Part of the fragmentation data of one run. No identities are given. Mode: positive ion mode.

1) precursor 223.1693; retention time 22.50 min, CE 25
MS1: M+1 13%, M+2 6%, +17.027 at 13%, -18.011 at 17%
mass rel_int
223.1682 1000
219.2656 421
205.1610 498
187.1490 451
164.9303 763
124.9619 390
83.0082 402

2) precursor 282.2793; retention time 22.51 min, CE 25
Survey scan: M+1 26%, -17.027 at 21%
mass rel_int
282.2787 1000
171.0579 311
160.1420 347
98.9984 341

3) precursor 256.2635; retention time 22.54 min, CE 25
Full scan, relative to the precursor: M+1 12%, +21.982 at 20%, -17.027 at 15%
mass rel_int
256.2631 1000
250.9374 90
82.8841 93

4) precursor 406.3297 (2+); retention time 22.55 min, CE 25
mass rel_int
613.4661 305
595.6335 347
479.4606 289
406.3296 1000
360.3230 903
328.9109 322
191.9653 299
104.8198 273
97.4863 319
97.4809 563
83.2395 251

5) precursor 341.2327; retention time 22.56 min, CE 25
mass rel_int
272.7257 903
158.9017 884
141.0894 827
95.0864 1000
85.0071 844

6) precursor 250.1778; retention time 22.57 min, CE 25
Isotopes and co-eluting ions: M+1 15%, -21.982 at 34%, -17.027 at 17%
mass rel_int
250.1786 1000
164.9308 86

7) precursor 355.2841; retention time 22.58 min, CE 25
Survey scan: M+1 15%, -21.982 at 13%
mass rel_int
355.2830 1000
348.3094 207
272.8248 227
245.9548 227

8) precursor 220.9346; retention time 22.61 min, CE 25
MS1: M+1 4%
mass rel_int
148.1807 94
136.0769 114
90.9772 1000

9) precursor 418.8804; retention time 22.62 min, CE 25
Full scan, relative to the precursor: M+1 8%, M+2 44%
mass rel_int
217.9203 431
157.3873 458
135.1830 418
108.9359 446
97.4859 930
97.4794 646
90.9773 1000

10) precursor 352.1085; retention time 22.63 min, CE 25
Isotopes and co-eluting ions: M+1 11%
mass rel_int
332.0972 62
327.7161 54
148.1158 54
102.1283 1000

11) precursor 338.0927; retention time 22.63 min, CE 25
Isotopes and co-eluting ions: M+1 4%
mass rel_int
167.1064 148
88.1127 1000
81.0773 128

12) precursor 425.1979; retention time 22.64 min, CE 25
mass rel_int
384.2272 318
288.9226 377
249.0053 257
220.9349 846
178.9952 245
97.8797 287
90.9774 354
88.1128 1000
80.9686 260

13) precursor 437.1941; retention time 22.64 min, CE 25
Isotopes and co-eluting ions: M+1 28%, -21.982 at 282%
mass rel_int
437.1932 1000
369.9597 84
267.7506 74
89.9218 70

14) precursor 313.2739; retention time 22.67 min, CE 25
mass rel_int
313.2725 1000
289.9799 698
244.8705 861

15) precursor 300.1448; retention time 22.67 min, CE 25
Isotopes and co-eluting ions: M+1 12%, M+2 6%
mass rel_int
300.1451 1000
155.0717 47
140.9879 44
81.0985 45

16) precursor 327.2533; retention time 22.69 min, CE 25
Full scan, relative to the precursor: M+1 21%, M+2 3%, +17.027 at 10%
mass rel_int
327.2516 1000
133.0857 377
127.1118 351
109.1016 326
95.0861 469
93.0858 283
89.0604 686

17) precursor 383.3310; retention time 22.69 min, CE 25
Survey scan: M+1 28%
mass rel_int
383.3311 1000
97.4816 131

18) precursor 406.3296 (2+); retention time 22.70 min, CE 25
mass rel_int
710.6572 280
702.0079 273
406.3294 855
360.3228 736
195.8386 264
194.6805 272
138.9319 285
98.4508 229
97.4809 1000
87.5749 252
85.6696 233
82.6005 251
75.7081 246

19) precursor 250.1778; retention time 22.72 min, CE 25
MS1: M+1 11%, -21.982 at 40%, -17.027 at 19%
mass rel_int
250.1786 1000
235.7586 69
222.9185 65

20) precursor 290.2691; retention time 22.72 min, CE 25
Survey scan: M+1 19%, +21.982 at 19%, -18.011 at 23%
mass rel_int
290.2681 1000
242.2478 125
117.9973 59

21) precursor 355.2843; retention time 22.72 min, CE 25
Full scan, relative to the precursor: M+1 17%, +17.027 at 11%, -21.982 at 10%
mass rel_int
355.2830 1000
147.9050 329
137.1326 271
109.1014 326
94.9192 299
83.0863 417

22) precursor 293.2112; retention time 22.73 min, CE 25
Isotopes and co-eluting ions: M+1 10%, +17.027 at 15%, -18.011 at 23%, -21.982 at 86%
mass rel_int
293.2099 774
275.2003 1000
179.8929 554
90.9775 601
90.0811 687

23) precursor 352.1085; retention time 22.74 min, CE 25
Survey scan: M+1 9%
mass rel_int
328.8669 47
108.3270 44
102.1283 1000
98.5314 42
97.4798 54
88.6018 47
79.5130 42

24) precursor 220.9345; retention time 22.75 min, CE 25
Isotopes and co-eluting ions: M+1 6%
mass rel_int
203.1441 64
198.4638 64
182.3732 63
97.4813 163
90.9773 1000

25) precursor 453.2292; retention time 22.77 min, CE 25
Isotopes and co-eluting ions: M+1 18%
mass rel_int
102.1283 1000

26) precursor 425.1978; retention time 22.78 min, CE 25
mass rel_int
298.8959 484
220.9340 864
136.8820 513
102.1283 636
90.9773 504
88.1127 1000

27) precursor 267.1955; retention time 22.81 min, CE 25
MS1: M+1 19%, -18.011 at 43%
mass rel_int
267.1952 1000
253.0070 319
147.1165 356
95.0856 303

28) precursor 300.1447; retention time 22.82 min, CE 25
mass rel_int
300.1447 1000
248.0151 56
136.1967 55
114.4264 58
97.4841 69

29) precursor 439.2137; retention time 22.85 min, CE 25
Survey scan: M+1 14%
mass rel_int
437.1953 53
294.7510 58
102.1282 1000
88.1125 451

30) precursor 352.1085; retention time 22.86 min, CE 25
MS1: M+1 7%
mass rel_int
337.1598 60
116.8596 54
102.1284 1000
85.9047 66

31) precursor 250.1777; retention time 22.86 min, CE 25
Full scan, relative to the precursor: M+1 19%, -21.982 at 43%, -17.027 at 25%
mass rel_int
250.1784 1000
203.9225 83
197.8320 78
117.8615 79

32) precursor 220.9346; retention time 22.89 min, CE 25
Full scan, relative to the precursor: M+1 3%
mass rel_int
214.4758 58
203.1804 65
181.3575 62
165.4881 54
106.3665 67
90.9773 1000

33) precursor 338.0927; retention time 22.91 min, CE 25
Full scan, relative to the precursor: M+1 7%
mass rel_int
303.3048 180
259.2580 170
88.1128 1000

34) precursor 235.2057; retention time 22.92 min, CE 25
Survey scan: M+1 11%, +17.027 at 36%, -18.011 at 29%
mass rel_int
235.2052 1000
217.1962 760
115.8580 330
81.0707 334

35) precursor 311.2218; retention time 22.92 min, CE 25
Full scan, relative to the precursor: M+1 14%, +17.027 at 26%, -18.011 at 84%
mass rel_int
157.0953 458
150.2325 445
97.4807 1000
84.2592 499

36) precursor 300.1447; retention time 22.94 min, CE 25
mass rel_int
300.1451 1000
241.6846 52
212.5440 59
207.3551 61
199.7565 61
196.7369 58
178.5838 55
136.4881 55
97.4848 70
97.4795 64

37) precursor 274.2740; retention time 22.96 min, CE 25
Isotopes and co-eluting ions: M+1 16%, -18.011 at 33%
mass rel_int
274.2742 1000
97.4817 66

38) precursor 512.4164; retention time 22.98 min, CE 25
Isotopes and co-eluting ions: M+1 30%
mass rel_int
484.1624 819
260.9482 685
133.0852 1000
109.8521 943
104.1348 809
79.0679 680

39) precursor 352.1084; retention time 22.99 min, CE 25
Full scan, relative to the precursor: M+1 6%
mass rel_int
323.8250 52
219.9816 51
103.9730 46
103.0669 55
102.1283 1000

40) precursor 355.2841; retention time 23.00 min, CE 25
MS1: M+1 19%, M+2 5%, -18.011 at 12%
mass rel_int
355.2826 1000
297.1413 384
216.8256 386
210.0962 379
90.9769 376

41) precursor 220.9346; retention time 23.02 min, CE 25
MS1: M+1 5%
mass rel_int
189.4247 44
119.9994 49
103.4231 44
97.4829 118
90.9773 1000

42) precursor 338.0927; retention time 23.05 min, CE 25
mass rel_int
302.8061 152
160.9885 153
131.0286 150
88.1127 1000

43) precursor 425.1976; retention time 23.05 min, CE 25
mass rel_int
288.9222 342
220.9350 549
102.1282 371
90.9773 565
88.1128 1000

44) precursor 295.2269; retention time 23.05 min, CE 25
mass rel_int
295.2270 538
266.8935 1000
238.9027 362
164.9210 665
135.1161 295

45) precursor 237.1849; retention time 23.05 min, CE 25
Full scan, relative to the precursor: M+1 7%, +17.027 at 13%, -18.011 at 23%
mass rel_int
237.1846 1000
219.1751 508
124.9193 371

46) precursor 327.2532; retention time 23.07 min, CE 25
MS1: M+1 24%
mass rel_int
327.2520 807
150.0174 554
133.0867 766
127.1120 1000
127.0218 572
110.1274 532
78.9320 546

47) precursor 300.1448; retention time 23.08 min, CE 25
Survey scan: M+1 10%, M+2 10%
mass rel_int
300.1450 1000
223.0344 65
158.6587 54
97.4826 171
78.6159 60

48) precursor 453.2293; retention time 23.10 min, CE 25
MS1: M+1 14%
mass rel_int
102.1283 1000

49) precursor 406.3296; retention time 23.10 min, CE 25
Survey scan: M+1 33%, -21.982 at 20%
mass rel_int
406.3283 1000
360.3235 999
196.7045 173
190.4310 183
126.2931 150
97.4804 334
95.4916 161
78.9492 146
77.5487 169

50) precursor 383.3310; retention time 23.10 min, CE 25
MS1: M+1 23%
mass rel_int
383.3310 1000
142.6549 85

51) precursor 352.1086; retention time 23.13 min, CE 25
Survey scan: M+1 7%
mass rel_int
328.8619 70
190.1065 63
102.1283 1000
90.9774 62

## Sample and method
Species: Homo sapiens
Mass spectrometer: Thermo Q Exactive Orbitrap
Run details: blank injection
Genotype: control shRNA (shNC)
Extract: methanol-chloroform lipid extraction
Method: positive ion mode
Material: renal cancer cells
Medium: DMEM with 10% fetal bovine serum
Strain: RCC4
Data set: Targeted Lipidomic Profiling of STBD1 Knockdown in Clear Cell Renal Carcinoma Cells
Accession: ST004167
